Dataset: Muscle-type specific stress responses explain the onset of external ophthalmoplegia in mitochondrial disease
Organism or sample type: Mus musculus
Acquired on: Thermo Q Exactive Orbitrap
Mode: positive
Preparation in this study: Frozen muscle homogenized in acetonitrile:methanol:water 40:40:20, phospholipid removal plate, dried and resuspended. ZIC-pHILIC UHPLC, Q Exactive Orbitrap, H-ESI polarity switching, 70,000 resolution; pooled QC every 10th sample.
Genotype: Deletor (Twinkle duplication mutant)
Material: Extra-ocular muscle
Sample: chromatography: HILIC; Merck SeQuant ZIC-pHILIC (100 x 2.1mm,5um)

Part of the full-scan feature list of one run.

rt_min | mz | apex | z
2.33 | 304.248 | 8.8e5 | -
2.33 | 304.212 | 8.6e5 | -
2.33 | 342.264 | 8.3e5 | -
2.33 | 370.295 | 7.9e5 | -
2.33 | 300.217 | 7.8e5 | -
2.33 | 372.274 | 7.6e5 | -
2.33 | 269.247 | 7.6e5 | -
2.33 | 286.274 | 7.3e5 | -
2.33 | 275.200 | 7.1e5 | -
2.33 | 300.253 | 7.0e5 | -
2.33 | 267.232 | 6.8e5 | -
2.33 | 308.280 | 6.7e5 | -
2.33 | 325.201 | 6.7e5 | -
2.33 | 265.253 | 6.6e5 | -
2.33 | 318.228 | 6.5e5 | -
2.33 | 308.222 | 6.4e5 | -
2.33 | 419.774 | 5.7e5 | -
2.33 | 327.216 | 5.6e5 | -
2.33 | 647.644 | 5.5e5 | -
2.33 | 322.211 | 5.2e5 | -
2.33 | 524.299 | 5.1e5 | -
2.33 | 601.335 | 5.1e5 | -
2.33 | 344.222 | 5.1e5 | -
2.33 | 315.204 | 5.0e5 | -
2.33 | 299.185 | 5.0e5 | -
2.33 | 404.228 | 4.9e5 | -
2.33 | 423.274 | 4.7e5 | -
2.33 | 427.304 | 4.7e5 | -
2.33 | 311.185 | 4.5e5 | -
2.33 | 265.180 | 4.4e5 | -
2.33 | 446.238 | 4.3e5 | -
2.33 | 364.248 | 4.1e5 | -
2.33 | 371.279 | 4.0e5 | -
2.33 | 319.190 | 3.8e5 | -
2.33 | 463.345 | 3.8e5 | -
2.33 | 221.190 | 3.8e5 | -
2.33 | 357.311 | 3.1e5 | -
2.35 | 255.159 | 2.0e6 | -
2.35 | 255.195 | 1.7e6 | -
2.35 | 258.206 | 1.5e6 | -
2.35 | 227.201 | 1.5e6 | -
2.35 | 239.164 | 1.4e6 | -
2.35 | 273.170 | 1.4e6 | -
2.35 | 272.222 | 1.3e6 | -
2.35 | 278.248 | 1.2e6 | -
2.35 | 357.300 | 1.2e6 | -
2.35 | 384.295 | 1.0e6 | -
2.35 | 251.200 | 9.2e5 | -
2.35 | 294.243 | 8.5e5 | -
2.35 | 283.190 | 8.3e5 | -
2.35 | 280.103 | 7.5e5 | -
2.35 | 305.211 | 6.1e5 | -
2.35 | 376.269 | 5.8e5 | -
2.35 | 374.254 | 5.5e5 | -
2.35 | 287.185 | 5.1e5 | -
2.35 | 308.230 | 5.0e5 | -
2.35 | 267.268 | 5.0e5 | -
2.35 | 307.190 | 5.0e5 | -
2.35 | 364.279 | 4.4e5 | -
2.35 | 57.070 | 3.9e5 | -
2.35 | 344.207 | 3.5e5 | -
2.35 | 638.330 | 3.4e5 | -
2.37 | 243.159 | 2.2e6 | -
2.37 | 293.197 | 2.0e6 | -
2.37 | 213.185 | 1.2e6 | -
2.37 | 353.232 | 1.1e6 | -
2.37 | 306.191 | 1.1e6 | -
2.37 | 219.174 | 1.0e6 | -
2.37 | 281.175 | 6.6e5 | -
2.37 | 293.247 | 6.3e5 | -
2.37 | 259.190 | 6.1e5 | -
2.37 | 456.297 | 5.8e5 | -
2.37 | 279.195 | 5.1e5 | -
2.37 | 338.232 | 4.9e5 | -
2.37 | 445.316 | 4.7e5 | -
2.37 | 498.320 | 4.6e5 | -
2.37 | 312.253 | 4.1e5 | -
2.37 | 273.225 | 4.0e5 | -
2.37 | 289.237 | 4.0e5 | -
2.37 | 350.207 | 3.7e5 | -
2.37 | 324.253 | 3.5e5 | -
2.38 | 348.202 | 1.9e6 | -
2.38 | 272.258 | 1.5e6 | -
2.38 | 282.279 | 1.3e6 | -
2.38 | 294.191 | 8.7e5 | -
2.38 | 237.185 | 8.5e5 | -
2.38 | 555.364 | 8.4e5 | -
2.38 | 262.201 | 8.1e5 | -
2.38 | 446.347 | 7.3e5 | -
2.38 | 480.353 | 6.9e5 | -
2.38 | 324.202 | 5.6e5 | -
2.38 | 323.241 | 5.5e5 | -
2.38 | 271.154 | 5.3e5 | -
2.38 | 362.254 | 5.2e5 | -
2.38 | 221.154 | 4.9e5 | -
2.38 | 287.109 | 4.9e5 | -
2.38 | 179.143 | 4.7e5 | -
2.38 | 324.238 | 4.1e5 | -
2.38 | 463.326 | 3.3e5 | -
2.40 | 360.238 | 1.9e6 | -
2.40 | 259.154 | 1.6e6 | -
2.40 | 233.138 | 1.5e6 | -
2.40 | 258.170 | 1.4e6 | -
2.40 | 231.123 | 1.3e6 | -
2.40 | 225.185 | 1.1e6 | -
2.40 | 223.169 | 1.1e6 | -
2.40 | 215.164 | 1.0e6 | -
2.40 | 245.138 | 1.0e6 | -
2.40 | 276.217 | 9.7e5 | -
2.40 | 340.233 | 9.0e5 | -
2.40 | 288.181 | 8.5e5 | -
2.40 | 286.201 | 6.8e5 | -
2.40 | 163.112 | 6.2e5 | -
2.40 | 348.274 | 6.0e5 | -
2.40 | 251.164 | 6.0e5 | -
2.40 | 175.147 | 6.0e5 | -
2.40 | 332.207 | 5.9e5 | -
2.40 | 237.148 | 5.8e5 | -
2.40 | 390.249 | 5.6e5 | -
2.40 | 306.206 | 5.6e5 | -
2.40 | 236.164 | 5.5e5 | -
2.40 | 336.247 | 5.4e5 | -
2.40 | 273.206 | 5.2e5 | -
2.40 | 256.154 | 5.0e5 | -
2.40 | 320.222 | 5.0e5 | -
2.40 | 285.170 | 4.4e5 | -
2.40 | 284.186 | 4.3e5 | -
2.42 | 302.233 | 2.2e6 | -
2.42 | 225.148 | 2.0e6 | -
2.42 | 318.191 | 1.6e6 | -
2.42 | 252.181 | 1.4e6 | -
2.42 | 244.154 | 1.0e6 | -
2.42 | 527.297 | 9.2e5 | -
2.42 | 334.186 | 7.2e5 | -
2.42 | 239.200 | 7.1e5 | -
2.42 | 222.149 | 6.8e5 | -
2.42 | 135.117 | 6.7e5 | -
2.42 | 608.385 | 6.6e5 | -
2.42 | 418.280 | 6.5e5 | -
2.42 | 203.091 | 6.3e5 | -
2.42 | 277.164 | 6.2e5 | -
2.42 | 253.143 | 6.1e5 | -
2.42 | 223.133 | 6.1e5 | -
2.42 | 282.191 | 5.7e5 | -
2.42 | 502.293 | 5.7e5 | -
2.42 | 250.165 | 5.5e5 | -
2.42 | 177.127 | 5.3e5 | -
2.42 | 331.175 | 5.2e5 | -
2.42 | 118.065 | 4.7e5 | -
2.42 | 362.217 | 4.6e5 | -
2.42 | 362.181 | 4.5e5 | -
2.42 | 149.133 | 4.3e5 | -
2.42 | 334.223 | 4.0e5 | -
2.44 | 209.154 | 1.9e6 | -
2.44 | 278.152 | 1.9e6 | -
2.44 | 244.227 | 1.6e6 | -
2.44 | 197.154 | 1.6e6 | -
2.44 | 480.308 | 1.5e6 | 1
2.44 | 101.060 | 1.2e6 | -
2.44 | 267.159 | 9.6e5 | -
2.44 | 247.154 | 9.2e5 | -
2.44 | 229.180 | 8.5e5 | -
2.44 | 301.248 | 8.4e5 | -
2.44 | 59.049 | 8.0e5 | -
2.44 | 280.175 | 7.7e5 | -
2.44 | 229.107 | 7.4e5 | -
2.44 | 149.096 | 7.0e5 | -
2.44 | 207.138 | 6.6e5 | -
2.44 | 203.128 | 6.6e5 | -
2.44 | 191.107 | 5.7e5 | -
2.44 | 261.170 | 5.3e5 | -
2.44 | 218.175 | 5.0e5 | -
2.44 | 221.117 | 4.8e5 | -
2.44 | 256.263 | 4.5e5 | -
2.44 | 358.368 | 4.4e5 | -
2.44 | 362.759 | 4.3e5 | -
2.44 | 191.143 | 4.2e5 | -
2.44 | 153.127 | 3.5e5 | -
2.46 | 238.165 | 2.0e6 | -
2.46 | 201.149 | 1.4e6 | -
2.46 | 265.196 | 1.3e6 | -
2.46 | 207.159 | 1.2e6 | -
2.46 | 252.159 | 1.1e6 | -
2.46 | 304.175 | 1.0e6 | -
2.46 | 231.159 | 8.1e5 | -
2.46 | 224.186 | 6.5e5 | -
2.48 | 318.300 | 1.8e6 | -
2.48 | 248.149 | 1.7e6 | -
2.48 | 366.212 | 1.7e6 | -
2.48 | 183.138 | 1.6e6 | -
2.48 | 568.340 | 1.3e6 | -
2.48 | 262.165 | 1.0e6 | -
2.48 | 193.159 | 9.9e5 | -
2.48 | 217.143 | 9.0e5 | -
2.48 | 564.359 | 8.9e5 | -
2.48 | 234.170 | 8.4e5 | -
2.48 | 192.115 | 8.3e5 | -
2.48 | 249.170 | 7.8e5 | -
2.48 | 127.112 | 7.2e5 | -
2.48 | 200.201 | 6.5e5 | -
2.48 | 301.164 | 6.3e5 | -
2.48 | 271.178 | 6.3e5 | -
2.48 | 478.293 | 6.1e5 | -
2.48 | 231.215 | 6.1e5 | -
2.48 | 163.148 | 5.9e5 | -
2.48 | 350.217 | 5.9e5 | -
2.48 | 266.196 | 5.2e5 | -
2.48 | 131.086 | 4.8e5 | -
2.48 | 361.241 | 4.4e5 | -
2.48 | 319.227 | 4.1e5 | -
2.48 | 137.133 | 4.0e5 | -
2.48 | 147.080 | 3.8e5 | -
2.50 | 249.148 | 1.8e6 | -
2.50 | 230.139 | 1.6e6 | -
2.50 | 325.248 | 1.4e6 | -
2.50 | 239.128 | 1.1e6 | -
2.50 | 330.227 | 9.8e5 | -
2.50 | 304.285 | 9.1e5 | -
2.50 | 209.117 | 8.2e5 | -
2.50 | 245.175 | 6.3e5 | -
2.50 | 288.290 | 6.2e5 | -
2.50 | 520.276 | 5.1e5 | -
2.50 | 301.216 | 5.1e5 | -
2.50 | 347.290 | 4.5e5 | -
2.50 | 163.075 | 4.4e5 | -
2.50 | 147.117 | 4.3e5 | -
2.52 | 187.133 | 2.0e6 | -
2.52 | 169.122 | 2.0e6 | -
2.52 | 248.186 | 1.8e6 | -
2.52 | 268.212 | 1.7e6 | -
2.52 | 520.332 | 1.3e6 | 1
2.52 | 198.185 | 1.3e6 | -
2.52 | 199.169 | 9.7e5 | -
2.52 | 214.180 | 9.6e5 | -
2.52 | 217.163 | 9.2e5 | -
2.52 | 245.186 | 8.3e5 | -
2.52 | 290.160 | 7.5e5 | -
2.52 | 204.159 | 7.4e5 | -
2.52 | 135.080 | 7.1e5 | -
2.52 | 231.138 | 6.9e5 | -
2.52 | 352.197 | 6.5e5 | -
2.52 | 264.180 | 6.4e5 | -
2.52 | 349.186 | 5.9e5 | -
2.52 | 332.170 | 5.7e5 | -
2.52 | 177.148 | 5.1e5 | -
2.52 | 186.121 | 4.7e5 | -
2.54 | 188.164 | 1.9e6 | -
2.54 | 242.175 | 9.9e5 | -
2.54 | 274.165 | 9.4e5 | -
2.54 | 219.123 | 7.4e5 | -
2.54 | 280.167 | 6.0e5 | -
2.54 | 284.170 | 6.0e5 | -
2.54 | 235.169 | 5.7e5 | -
2.54 | 257.138 | 5.4e5 | -
2.54 | 210.126 | 4.6e5 | -
2.54 | 189.131 | 3.9e5 | -
2.56 | 234.134 | 2.0e6 | -
2.56 | 153.091 | 1.5e6 | -
2.56 | 200.165 | 1.2e6 | -
2.56 | 193.122 | 7.6e5 | -
2.56 | 208.154 | 6.9e5 | -
2.56 | 170.081 | 4.8e5 | -
2.56 | 87.080 | 4.8e5 | -
2.56 | 181.159 | 4.0e5 | -
2.56 | 210.185 | 3.7e5 | -
2.58 | 476.306 | 2.0e6 | 1
2.58 | 274.201 | 2.0e6 | -
2.58 | 232.154 | 1.9e6 | -
2.58 | 265.164 | 1.4e6 | -
2.58 | 191.128 | 1.3e6 | -
2.58 | 319.259 | 1.1e6 | -
2.58 | 311.233 | 8.5e5 | -
2.58 | 172.170 | 6.2e5 | -
2.58 | 298.186 | 5.9e5 | -
2.58 | 121.101 | 5.0e5 | -
2.58 | 123.117 | 4.9e5 | -
2.58 | 115.075 | 4.3e5 | -
2.58 | 217.191 | 4.3e5 | -
2.60 | 217.107 | 2.0e6 | -
2.60 | 270.218 | 1.4e6 | -
2.60 | 185.081 | 1.1e6 | -
2.60 | 336.202 | 1.1e6 | -
2.60 | 165.127 | 9.9e5 | -
2.60 | 133.101 | 9.5e5 | -
2.60 | 189.112 | 8.2e5 | -
2.60 | 185.154 | 7.6e5 | -
2.60 | 343.186 | 6.7e5 | -
2.60 | 195.102 | 5.9e5 | -
2.60 | 281.196 | 5.3e5 | -
2.60 | 208.133 | 5.2e5 | -
2.60 | 87.044 | 4.9e5 | -
2.60 | 276.144 | 4.4e5 | -
2.60 | 275.149 | 3.7e5 | -
2.60 | 334.295 | 3.6e5 | -
2.62 | 157.086 | 2.0e6 | -
2.62 | 237.170 | 1.7e6 | -
2.62 | 240.144 | 1.5e6 | -
2.62 | 207.102 | 1.3e6 | -
2.62 | 139.075 | 1.2e6 | -
2.62 | 270.191 | 9.6e5 | -
2.62 | 227.212 | 8.3e5 | -
2.62 | 186.149 | 7.7e5 | -
2.62 | 257.222 | 6.6e5 | -
2.62 | 237.133 | 5.7e5 | -
2.62 | 260.258 | 4.8e5 | -
2.62 | 267.180 | 4.1e5 | -
2.62 | 205.143 | 3.3e5 | -
2.64 | 292.175 | 1.6e6 | -
2.64 | 171.149 | 1.2e6 | -
2.64 | 252.144 | 1.2e6 | -
2.64 | 226.165 | 1.1e6 | -
2.64 | 225.112 | 1.0e6 | -
2.64 | 343.259 | 7.9e5 | -
2.64 | 149.117 | 5.3e5 | -
2.64 | 276.253 | 4.0e5 | -
2.64 | 180.138 | 4.0e5 | -
2.64 | 410.238 | 3.9e5 | -
2.64 | 274.238 | 3.2e5 | -
2.66 | 117.091 | 1.7e6 | -
2.66 | 254.160 | 1.5e6 | -
2.66 | 146.118 | 1.3e6 | -
2.66 | 212.164 | 1.2e6 | -
2.66 | 230.248 | 9.4e5 | -
2.66 | 179.107 | 9.2e5 | -
2.66 | 327.201 | 7.5e5 | -
2.66 | 85.065 | 7.3e5 | -
2.66 | 151.112 | 7.2e5 | -
2.66 | 139.112 | 6.4e5 | -
2.66 | 322.186 | 6.2e5 | -
2.66 | 297.217 | 6.1e5 | -
2.66 | 490.286 | 5.4e5 | -
2.66 | 103.075 | 4.9e5 | -
2.66 | 278.160 | 4.8e5 | -
2.66 | 222.134 | 4.8e5 | -
2.66 | 192.102 | 4.6e5 | -
2.66 | 56.050 | 3.2e5 | -
2.66 | 304.248 | 3.1e5 | -
2.67 | 179.091 | 1.5e6 | -
2.67 | 231.170 | 1.3e6 | -
2.67 | 206.175 | 1.2e6 | -
2.67 | 180.102 | 1.2e6 | -
2.67 | 268.175 | 1.1e6 | -
2.67 | 288.093 | 1.1e6 | -
2.67 | 109.101 | 1.1e6 | -
2.67 | 190.144 | 9.8e5 | -
2.67 | 260.149 | 8.5e5 | -
2.67 | 175.133 | 8.4e5 | -
2.67 | 220.118 | 7.6e5 | -
2.67 | 446.259 | 7.4e5 | -
2.67 | 158.154 | 6.8e5 | -
2.67 | 181.086 | 6.0e5 | -
2.67 | 289.257 | 5.9e5 | -
2.67 | 330.336 | 5.5e5 | -
2.67 | 167.070 | 5.3e5 | -
2.67 | 164.107 | 4.8e5 | -
2.67 | 261.133 | 4.5e5 | -
2.67 | 243.170 | 4.3e5 | -
2.67 | 153.127 | 3.4e5 | -
2.69 | 223.154 | 2.1e6 | -
2.69 | 196.118 | 1.8e6 | -
2.69 | 238.120 | 1.7e6 | -
2.69 | 260.186 | 1.7e6 | -
2.69 | 171.138 | 9.4e5 | -
2.69 | 243.123 | 8.3e5 | -
2.69 | 329.243 | 7.8e5 | -
2.69 | 253.164 | 6.7e5 | -
2.69 | 167.143 | 3.9e5 | -
2.69 | 320.170 | 3.2e5 | -
2.71 | 167.118 | 1.2e6 | -
2.71 | 303.192 | 9.3e5 | -
2.71 | 123.055 | 3.2e5 | -
2.73 | 182.154 | 7.6e5 | -
2.73 | 343.295 | 7.1e5 | -
2.73 | 188.092 | 6.8e5 | -
2.73 | 194.118 | 6.5e5 | -
2.73 | 164.074 | 6.0e5 | -
2.73 | 228.159 | 4.9e5 | -
2.73 | 119.086 | 4.8e5 | -
2.73 | 99.080 | 4.2e5 | -
2.73 | 122.096 | 4.2e5 | -
2.73 | 170.154 | 3.7e5 | -
2.73 | 262.129 | 3.6e5 | -
2.75 | 292.212 | 1.3e6 | -
2.75 | 182.139 | 1.2e6 | -
2.75 | 210.134 | 1.1e6 | -
2.75 | 218.157 | 5.9e5 | -
2.75 | 58.065 | 5.4e5 | -
2.75 | 182.081 | 5.2e5 | -
2.75 | 221.113 | 4.9e5 | -
2.75 | 350.181 | 4.5e5 | -
2.75 | 336.070 | 4.1e5 | -
2.75 | 196.133 | 4.0e5 | -
2.77 | 137.096 | 1.7e6 | -
2.77 | 129.127 | 7.1e5 | -
2.77 | 107.070 | 6.6e5 | -
2.77 | 197.081 | 6.1e5 | -
2.77 | 248.222 | 5.5e5 | -
2.77 | 160.097 | 5.1e5 | -
2.79 | 198.149 | 1.3e6 | -
2.79 | 152.107 | 1.2e6 | -
